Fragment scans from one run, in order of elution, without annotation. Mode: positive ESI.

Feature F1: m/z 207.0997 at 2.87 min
m/z,интенсивность
191.1083,194
191.0593,194
189.0814,303
189.0383,261
181.0849,209
179.0727,439
151.0882,413
147.0298,63
145.0832,68
138.0907,330
131.0868,330
121.0650,999
121.0357,288
113.0920,251
105.0249,387
98.0679,277

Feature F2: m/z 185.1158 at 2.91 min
m/z,интенсивность
181.1244,999
167.0578,808
138.1304,808
91.0587,367

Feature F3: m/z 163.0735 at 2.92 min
m/z,интенсивность
141.0977,406
122.0966,999
117.0736,640
107.0569,780
105.0626,702
105.0287,843
105.0146,406
101.0852,921

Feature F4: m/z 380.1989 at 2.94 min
m/z,интенсивность
378.2471,376
365.1875,443
360.2444,563
351.1525,706
347.1532,383
346.1411,698
336.2298,436
319.1991,593
295.1598,345
289.1565,391
267.1382,563
259.0615,466
253.0742,458
250.1461,345
240.1732,353
237.1313,391
226.0867,398
195.0830,376
194.0730,999
190.1134,330
173.1170,330
169.1329,421
169.0303,443
149.0699,315
137.0867,413
130.0463,450
121.0606,391
98.0681,436

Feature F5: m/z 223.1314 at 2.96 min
m/z,интенсивность
223.1285,999
207.1353,45
205.0696,31
205.0343,24
178.0955,37
169.1032,34
168.0379,38
166.0949,44
163.1020,45
163.0874,35
121.1032,40
119.0845,33
107.0814,33
106.0397,48
95.0504,27

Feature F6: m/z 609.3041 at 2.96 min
m/z,интенсивность
367.2133,35
367.1927,35
367.1587,53
365.1320,104
297.1369,44
269.1590,35
268.1598,189
267.1548,999

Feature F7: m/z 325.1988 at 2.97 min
m/z,интенсивность
323.1942,560
323.1584,625
323.1352,457
307.1842,709
306.1958,784
298.1636,457
291.1959,672
284.2852,467
281.1737,579
273.1809,607
265.2262,485
263.0524,523
262.2311,616
251.1554,467
250.1733,457
230.1640,429
227.1265,495
223.1083,457
221.1364,485
206.1354,420
205.1274,457
181.0423,625
180.0771,653
177.0153,467
164.0633,457
160.0954,495
117.0883,439
109.0724,999

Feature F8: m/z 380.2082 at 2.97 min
m/z,интенсивность
380.2127,652
378.2888,602
363.1055,642
362.1344,550
352.9980,561
319.0999,683
304.9893,642
304.1747,561
303.1068,734
292.2025,489
288.0579,561
239.1716,581
211.1417,999
211.0897,632
195.1044,571
181.0462,714
179.0771,520
168.0598,540
147.0519,734
143.0997,550
136.0622,663
127.1006,520
121.0298,602
109.1078,510
107.0854,611
105.0342,571
99.0220,571
88.0823,683

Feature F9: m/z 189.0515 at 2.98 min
m/z,интенсивность
189.0506,999
171.0713,166
170.1185,296
160.9957,196
133.0684,171
128.1394,140
98.0438,79
97.0318,105

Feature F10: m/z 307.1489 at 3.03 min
m/z,интенсивность
307.1521,999
305.1216,92
305.0732,115
300.1937,47
291.1557,49
290.1035,53
289.1941,54
289.1531,49
273.1490,58
264.1073,41
263.2203,52
229.0793,46
224.0950,44
219.0822,42
211.1298,47
194.1222,56
189.1186,73
167.1296,44
167.0427,74
166.0703,89
164.1437,84
161.0742,42
155.0913,55
153.0491,44
136.0717,47
125.0975,61
122.0947,51
117.0532,44

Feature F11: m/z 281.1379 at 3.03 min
m/z,интенсивность
275.1287,596
270.9743,532
268.1418,960
267.0435,467
264.2330,532
263.1218,713
247.1681,545
243.0503,480
235.1431,350
234.1173,467
233.1548,675
217.1650,610
210.1297,700
205.0934,545
204.0231,571
202.1028,843
195.1426,649
185.1796,519
181.0742,869
168.1381,571
168.0454,428
167.0725,675
161.0722,610
150.0661,428
123.0317,999
111.0777,752
109.0606,623
99.0432,558

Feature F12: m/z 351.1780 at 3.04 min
m/z,интенсивность
351.1734,999
349.1972,274
349.1251,203
333.2122,151
333.1917,137
333.1428,280
301.1145,170
296.0561,211
291.1417,135
289.1982,137
284.2015,151
275.0316,148
250.0400,165
236.1178,129
231.1313,247
207.0817,209
201.0102,145
187.0992,137
185.0940,167
181.1415,143
181.0213,156
172.0655,137
167.0851,195
163.0493,178
159.0578,181
153.0303,145
149.0553,143
135.0773,176

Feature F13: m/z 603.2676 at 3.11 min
m/z,интенсивность
433.1687,69
417.1727,40
416.1639,411
415.1615,999
415.0980,136
415.0539,60
395.2066,101
393.2141,35
366.1363,58
365.1373,108
365.0948,82
360.1035,36
337.1018,41
307.1462,54
291.1159,74
265.1126,60
264.0729,39
263.0809,193
255.0751,75
246.0744,38
245.0693,260
228.0674,69
227.0562,209
209.0538,71
181.0462,49
167.0694,65
166.9798,39
153.1317,36

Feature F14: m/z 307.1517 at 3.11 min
m/z,интенсивность
307.1499,999
305.1312,52
305.0993,35
291.2017,31
290.2156,29
290.1455,29
289.1364,39
288.1952,25
282.0883,28
273.1840,28
262.1702,51
251.1396,32
229.0938,31
227.1830,28
219.1272,32
215.0705,29
195.0803,36
194.0744,137
181.0268,27
178.0895,33
171.1000,49
159.0670,28
131.1072,29
130.9039,34
127.0571,24
127.0405,28
120.0778,28
97.0780,33

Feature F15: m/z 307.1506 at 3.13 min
m/z,интенсивность
307.1520,999
305.1288,71
305.0890,63
291.2007,22
291.1662,19
291.1428,20
290.2059,18
289.1939,19
289.1530,64
288.1834,40
271.1576,18
267.9667,23
260.1169,18
249.0713,30
221.0767,18
194.1253,25
188.1358,22
187.1139,30
179.1520,20
175.1282,29
175.0960,26
159.1018,21
152.0521,22
147.0806,26
139.1008,17
139.0440,26
122.0894,21
100.0532,22

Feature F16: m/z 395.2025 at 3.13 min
m/z,интенсивность
393.1845,850
393.1403,619
379.0758,413
377.2093,726
376.2003,437
358.1302,644
337.0948,603
308.1742,570
243.1111,528
228.0370,487
224.0918,413
223.1573,471
215.0671,520
212.1510,429
212.1234,404
211.1428,619
211.0597,471
209.0769,999
196.1090,759
192.1229,437
182.0719,495
167.1192,495
166.1452,487
165.1203,495
157.0717,429
143.1045,404
131.0587,578
89.0557,495

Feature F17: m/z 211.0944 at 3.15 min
m/z,интенсивность
209.0739,148
193.1278,311
193.0653,178
192.1012,281
182.1264,233
175.1460,163
174.0962,189
168.1774,296
165.0878,155
164.1208,229
164.0368,240
158.9900,200
156.0761,244
153.1213,204
153.0717,181
150.0621,366
150.0308,285
149.0579,999
148.1096,152
144.0853,163
123.0381,148
122.0622,155
119.0530,178
111.0462,174
109.1038,314
105.0339,574
105.0147,237
99.0416,185

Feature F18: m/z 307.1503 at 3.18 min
m/z,интенсивность
307.1501,999
305.1261,112
291.1746,56
291.1452,90
290.1841,51
289.1700,49
273.1577,80
272.1458,58
267.0178,47
261.1787,46
247.1485,58
239.0869,45
235.0636,48
232.0586,48
226.1018,51
213.1902,69
208.0991,59
189.0947,49
175.1027,50
168.0852,64
163.0815,43
139.1153,82
137.0443,47
135.1152,58
123.0781,75
121.0720,48
111.0645,64
99.0772,43

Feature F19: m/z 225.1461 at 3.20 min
m/z,интенсивность
225.1445,999
223.1388,35
209.1066,100
209.0760,81
208.1257,38
208.0628,47
207.1405,52
203.1444,61
194.1692,57
171.1525,49
165.0470,78
137.0620,86
135.1176,37
125.0561,48
121.1017,89
109.0682,61
106.0617,83
99.0293,52

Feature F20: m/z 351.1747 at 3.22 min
m/z,интенсивность
349.1892,999
349.1368,387
335.1972,360
334.9485,178
332.2945,182
321.1479,201
317.1740,201
307.1614,182
293.1657,178
281.1264,186
259.0756,213
253.0909,186
250.0944,194
249.0962,259
224.1264,275
223.1172,414
215.0407,209
211.0901,302
208.0936,186
181.1272,186
179.1118,209
174.1321,198
168.0839,294
164.1092,232
159.0695,325
144.1236,201
133.0997,252
123.0786,240

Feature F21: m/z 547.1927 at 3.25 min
m/z,интенсивность
339.1061,34
338.1056,226
337.1617,40
337.1032,999
234.0822,40
233.0782,170
182.0534,31
181.0490,90

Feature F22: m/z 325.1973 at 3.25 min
m/z,интенсивность
325.1957,999
323.1782,229
309.2225,266
308.2166,193
307.1369,140
284.9300,164
280.1631,138
271.1701,164
252.0628,146
247.1387,142
231.1384,175
222.0768,202
215.1499,211
212.1206,144
208.1427,178
201.0822,149
181.0514,171
172.1297,262
159.1144,153
151.0711,180
149.0538,158
140.0488,140
129.0420,144
125.0960,180
121.0650,180
105.0238,138
99.0715,144
93.0611,153

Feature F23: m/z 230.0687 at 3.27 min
m/z,интенсивность
230.0691,639
225.0470,57
215.0186,463
213.1016,142
212.1003,601
208.0455,50
207.0422,75
207.0114,52
197.0111,141
193.1456,50
189.1134,65
182.0375,56
181.0415,61
179.9882,52
179.0135,81
178.9391,51
173.1058,58
161.9915,56
160.9906,91
151.0591,85
150.1099,54
150.0640,502
149.0607,480
149.0205,53
145.0092,190
106.0366,127
105.0336,999
104.9822,65

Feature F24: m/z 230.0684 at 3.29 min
m/z,интенсивность
230.0675,325
216.0213,103
215.0222,242
214.1406,154
213.1526,106
212.0909,136
211.1324,142
211.0935,115
211.0463,136
207.0462,109
197.0161,100
191.0703,198
189.1149,180
184.1226,95
179.0033,210
173.1397,180
171.1021,204
170.1546,168
165.1189,168
163.0195,118
162.9868,142
161.9814,106
151.0558,142
150.0669,334
150.0217,142
149.0611,310
134.0844,168
105.0315,999

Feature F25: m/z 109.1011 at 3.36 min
m/z,интенсивность
109.1006,999
95.8832,45

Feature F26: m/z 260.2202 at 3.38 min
m/z,интенсивность
260.2173,999
243.2136,26
243.0458,23
242.2062,143
242.1732,23
242.1210,28
242.0937,25
227.1263,34
225.1435,43
224.1408,23
204.1151,23
201.2027,47
200.1998,191
187.1056,34
183.1591,22
183.1312,45
183.1043,30
183.0887,28
183.0427,32
182.1871,80
182.1417,21
179.0895,27
172.1236,30
170.1413,36
158.1223,46
112.0428,27
102.0590,36
102.0405,28

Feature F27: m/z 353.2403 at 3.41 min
m/z,интенсивность
353.2389,999
351.2135,450
351.1777,334
351.1186,56
335.2296,133
333.2196,55
333.1781,35
308.1661,33
307.1454,127
293.1419,50
277.0863,32
255.0812,28
251.1640,54
239.1198,28
236.1078,39
235.0998,193
235.0744,49
224.1488,45
209.0760,60
191.0611,65
191.0089,36
181.0778,29
180.0807,32
168.0834,29
162.1168,30
156.0657,27
153.0947,32
105.0305,55

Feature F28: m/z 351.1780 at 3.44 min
m/z,интенсивность
349.2503,584
349.1745,767
349.0394,387
335.1846,500
334.1847,443
333.1970,535
332.2413,492
316.1866,795
307.1585,464
293.1757,535
282.1671,394
277.1021,394
240.1266,415
235.0968,915
227.0714,380
217.1073,408
194.1288,401
191.1184,387
189.1228,999
181.0484,935
177.0647,563
176.0659,507
161.0912,500
139.0105,373
131.0892,387
105.0297,598
94.0665,471
87.0541,478

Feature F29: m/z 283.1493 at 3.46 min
m/z,интенсивность
283.1530,999
281.2158,242
281.1864,193
281.1484,298
281.1259,164
265.0654,225
264.1828,231
264.1652,187
263.1911,190
260.0798,205
255.0762,169
254.0790,187
247.1550,190
237.0495,166
227.1320,356
224.1586,175
222.1115,213
217.1538,169
211.1474,184
208.1404,184
207.0641,210
205.0633,272
202.1202,169
200.0696,199
191.0530,187
146.0619,161
133.0550,269
114.1318,228

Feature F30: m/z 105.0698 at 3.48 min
m/z,интенсивность
105.0687,762
105.0334,999
105.0070,79

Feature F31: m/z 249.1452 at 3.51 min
m/z,интенсивность
249.1450,999
247.2425,37
232.1645,76
232.1448,148
228.1192,182
223.0563,89
208.9920,86
192.1626,101
176.0546,125
173.0911,91
164.0297,101
163.1242,128
161.0911,121
157.1037,135
109.0600,111
107.0501,153
106.0551,133
97.0682,217
95.0762,138

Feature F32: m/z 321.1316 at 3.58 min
m/z,интенсивность
319.1491,533
319.1152,610
309.1489,599
304.1736,533
303.2687,755
303.2471,743
303.1700,999
303.1266,633
287.1707,521
276.1407,566
264.1290,488
225.1600,921
223.1272,533
212.1194,555
209.1140,444
207.1500,444
181.0416,610
180.0808,732
177.1312,633
176.1020,577
167.0703,732
156.1407,699
151.0753,755
146.9652,765
131.0407,477
128.0431,710
123.1163,677
123.0847,666

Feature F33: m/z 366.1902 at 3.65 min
m/z,интенсивность
366.1899,999
364.2530,271
364.1970,157
331.2056,194
293.1855,115
275.2016,195
250.1121,98
243.0981,118
239.1256,100
233.1706,115
217.0790,108
207.1079,110
194.0847,184
193.0885,158
183.0287,116
175.1044,110
175.0782,98
172.1304,158
166.0922,115
165.0529,116
162.0551,113
151.0727,97
145.1062,137
117.0921,121
115.0388,108
109.0969,100
107.0484,124
105.0387,208

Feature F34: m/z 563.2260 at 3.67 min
m/z,интенсивность
338.1069,196
337.1015,999
336.1778,34
250.1096,62
249.1483,31
249.1034,329

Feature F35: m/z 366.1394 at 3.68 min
m/z,интенсивность
366.1360,999
364.2507,240
364.1695,101
349.2433,122
349.1934,126
347.1616,80
346.2372,112
339.2086,88
332.1423,90
331.1985,117
319.0875,95
318.1590,91
310.0827,88
283.0770,86
269.1799,90
267.1568,145
196.1173,84
195.0589,76
183.0940,82
179.0835,88
174.1365,96
161.0912,112
159.0815,79
157.0925,84
135.0864,95
123.0363,107
105.0698,87
95.0796,83

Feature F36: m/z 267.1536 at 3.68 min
m/z,интенсивность
267.1562,999
249.1257,60
247.1395,67
243.0509,49
241.1384,40
239.1613,61
232.1382,39
231.1698,33
227.1180,29
225.1312,39
223.0993,56
208.1232,91
205.0382,66
191.1037,60
189.0424,70
188.1390,66
182.1140,56
181.1110,60
177.0918,70
169.0824,64
161.0597,90
157.1139,69
151.0303,27
145.0682,59
133.0725,74
111.0789,74
95.0725,97
81.0694,60

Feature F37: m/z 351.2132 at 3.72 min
m/z,интенсивность
351.2137,999
349.1591,185
335.2146,28
334.2214,30
334.1601,21
331.2261,21
322.2022,23
322.1280,41
315.1796,33
314.2078,24
269.1325,30
265.0955,30
261.1119,23
259.1411,30
247.0747,24
246.1735,36
244.1325,21
223.1457,40
223.0294,23
217.0797,25
192.0936,21
185.0998,25
180.1258,23
160.1121,21
151.1038,23
125.0921,29
121.1026,21
101.0611,33

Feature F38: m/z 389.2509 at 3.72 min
m/z,интенсивность
389.2488,999
387.2392,140
387.1610,147
371.1781,116
349.1297,101
339.2039,125
330.1554,85
315.1943,92
313.1678,96
287.1253,90
245.1413,82
240.1340,85
235.1029,80
235.0591,85
228.1237,82
222.1145,118
217.0830,341
216.1346,142
209.0360,85
195.0925,83
190.1172,111
185.0833,134
175.0655,80
172.1231,128
167.0731,80
155.1050,179
86.0291,92
81.0738,108

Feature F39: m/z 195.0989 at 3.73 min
m/z,интенсивность
195.0988,999
179.1035,40
177.1309,76
163.0372,30
134.0447,45
76.0928,40

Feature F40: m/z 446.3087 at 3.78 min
m/z,интенсивность
446.3081,999
444.3279,63
444.2755,68
431.2088,62
429.2130,47
428.2915,88
426.3150,54
411.2033,74
392.2213,46
357.1954,44
333.2096,80
332.2108,294
311.1640,42
283.1628,49
280.1251,47
277.1021,54
263.1195,42
261.1793,54
260.1848,106
245.1316,58
234.0818,46
233.0732,66
227.1211,73
226.0633,43
191.1338,52
160.0934,621
134.0844,80
112.0806,52

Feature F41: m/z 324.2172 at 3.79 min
m/z,интенсивность
322.2380,527
322.1965,742
322.1620,999
308.2618,368
307.2125,610
307.1862,805
306.1700,444
290.1740,569
287.1738,382
281.1675,583
274.1855,374
271.1655,395
252.1618,437
237.1402,368
227.1673,416
185.1358,402
181.1094,361
179.1490,374
176.0808,389
170.1106,513
167.0559,590
165.1145,500
160.0556,374
137.0843,368
121.0970,402
113.0971,548
113.0559,472
109.1076,409

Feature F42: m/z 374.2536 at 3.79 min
m/z,интенсивность
374.2555,999
372.2490,454
372.1919,173
359.2324,189
356.2490,665
356.2061,559
354.2057,173
349.1738,184
340.1919,211
339.2200,264
339.1795,214
296.2185,203
296.1933,253
291.1806,228
291.1319,181
260.1889,200
244.1436,259
238.1518,242
224.1717,209
222.0973,189
214.1491,290
214.1181,231
200.1630,173
189.1001,273
186.1550,415
151.1200,242
149.0577,479
107.0915,250

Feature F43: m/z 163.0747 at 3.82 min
m/z,интенсивность
163.0777,999
105.0319,134

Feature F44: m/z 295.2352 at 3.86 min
m/z,интенсивность
295.2320,999
293.2072,59
293.1734,76
278.1732,72
277.2160,257
277.1823,69
277.1162,76
276.1714,101
275.1883,58
251.1662,63
241.2007,69
236.1760,56
217.1643,100
210.1225,58
209.1186,111
197.0755,72
185.0558,99
181.0893,65
178.1356,57
159.1261,56
155.0775,57
149.1371,55
149.0616,64
142.1185,67
140.0687,56
127.0834,74
120.0391,70
103.0527,55

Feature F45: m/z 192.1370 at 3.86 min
m/z,интенсивность
192.1347,999
189.0470,112
175.1514,73
175.1162,51
161.0132,67
149.0598,111
133.0980,172
129.0544,86
122.0939,201
121.0514,75
105.0668,390
105.0487,86
96.0819,111
91.0572,154

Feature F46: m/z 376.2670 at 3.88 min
m/z,интенсивность
376.2674,999
374.2420,46
374.1990,37
359.2281,40
357.1401,35
333.1362,34
298.1410,37
285.1361,35
282.2018,36
276.1960,39
273.1154,41
262.1509,49
236.1121,41
228.1492,51
228.1102,37
227.1717,38
216.1594,38
215.1465,41
195.1019,47
178.0877,44
173.1165,86
172.1388,52
159.1221,35
156.1383,117
156.1146,73
149.0635,60
111.0824,40
109.0957,98

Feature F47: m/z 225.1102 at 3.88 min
m/z,интенсивность
209.1494,999
208.1231,278
208.0990,515
207.1237,865
198.1389,669
194.0816,782
191.1070,690
189.1118,494
189.0785,340
186.1007,597
185.0928,525
183.1360,525
177.1281,597
167.1510,577
165.1254,504
164.1077,433
155.1018,484
150.1277,618
145.0109,577
137.1308,536
127.0673,391
121.0295,597
111.0784,433

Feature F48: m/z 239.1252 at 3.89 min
m/z,интенсивность
239.1240,999
237.0870,25
224.0780,7
222.1843,20
221.9291,7
221.2503,7
221.1988,117
221.0603,30
220.1255,21
216.0080,25
211.0956,18
203.1400,17
197.0068,19
183.0782,23
181.1241,30
177.0932,29
165.1224,22
165.0502,34
164.0766,16
163.0750,169
152.1155,14
147.1078,22
117.0867,28
109.0995,20
105.0276,40
105.0081,28
97.0675,35
95.0827,34

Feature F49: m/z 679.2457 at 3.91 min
m/z,интенсивность
367.1605,36
366.1371,236
365.1337,999
338.0986,70
337.1042,517
205.1224,51
95.0791,34

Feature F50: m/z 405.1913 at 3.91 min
m/z,интенсивность
405.1892,999
403.2458,165
403.1790,249
389.1908,220
387.1877,178
386.2040,464
385.2239,212
327.1999,186
290.0508,163
287.0866,212
267.1069,223
247.1328,210
245.1431,278
244.1287,163
243.0655,160
239.1419,186
238.0984,150
233.0735,333
227.1297,225
219.1379,152
219.0383,152
192.1366,189
183.0958,220
179.0673,275
172.1671,152
168.0364,157
167.1062,157
133.0684,325

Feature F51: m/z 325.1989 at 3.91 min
m/z,интенсивность
323.2597,493
323.2244,458
323.1825,876
323.1412,493
309.1396,712
307.1899,999
306.2055,452
305.1611,424
291.1935,445
290.1647,445
289.1780,582
289.1359,424
287.1821,404
283.1986,397
277.2195,472
234.1511,547
225.1531,465
222.1582,465
189.1731,582
189.0801,424
183.1329,438
179.1165,431
167.0737,479
163.1147,445
154.1266,500
123.0715,718
83.0397,404
81.0698,486

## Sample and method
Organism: Homo sapiens
MS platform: maXis
Preparation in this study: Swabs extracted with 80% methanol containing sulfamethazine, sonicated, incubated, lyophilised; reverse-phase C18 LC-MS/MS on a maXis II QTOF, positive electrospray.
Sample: clinical group: deceased; extract: 80% methanol; method: reverse phase C18, positive ESI, maXis II; material: skin swab; treatment: decomposition of donor body outdoors
Study: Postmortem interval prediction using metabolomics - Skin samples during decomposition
